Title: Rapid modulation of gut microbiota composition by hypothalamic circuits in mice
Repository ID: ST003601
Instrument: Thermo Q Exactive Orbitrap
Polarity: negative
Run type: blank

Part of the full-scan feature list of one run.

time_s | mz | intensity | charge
1649 | 91.028 | 2.9e5 | -
1649 | 237.950 | 2.3e5 | -
1652 | 146.967 | 1.0e7 | -
1652 | 235.954 | 1.5e6 | -
1652 | 212.885 | 6.1e5 | -
1652 | 240.902 | 5.8e5 | -
1652 | 218.964 | 4.0e5 | -
1652 | 215.881 | 3.1e5 | -
1655 | 91.004 | 1.6e8 | -
1665 | 168.888 | 4.0e5 | -
1668 | 142.983 | 2.3e5 | -
1671 | 91.002 | 1.1e6 | -
1671 | 172.959 | 3.8e5 | -
1675 | 61.988 | 1.2e7 | 1
1675 | 68.996 | 1.1e6 | -
1675 | 182.983 | 3.0e5 | -
1678 | 241.899 | 4.8e6 | -
1678 | 86.000 | 7.1e5 | -
1678 | 224.909 | 4.5e5 | -
1678 | 207.919 | 4.4e5 | -
1678 | 122.896 | 4.4e5 | -
1678 | 208.935 | 4.0e5 | -
1678 | 182.998 | 2.2e5 | -
1681 | 214.881 | 9.7e6 | -
1681 | 216.877 | 2.9e6 | -
1681 | 186.898 | 5.8e5 | -
1681 | 197.890 | 3.3e5 | -
1681 | 239.904 | 2.9e5 | -
1688 | 91.004 | 1.4e8 | -
1691 | 195.907 | 2.5e5 | -
1691 | 182.982 | 2.5e5 | -
1697 | 140.987 | 2.5e5 | -
1704 | 61.988 | 1.2e7 | -
1704 | 240.911 | 2.7e5 | -
1707 | 68.996 | 1.1e6 | -
1710 | 92.008 | 2.8e6 | -
1720 | 316.921 | 2.5e5 | -
1723 | 91.001 | 1.0e6 | -
1723 | 182.982 | 3.5e5 | -
1726 | 68.996 | 1.1e6 | -
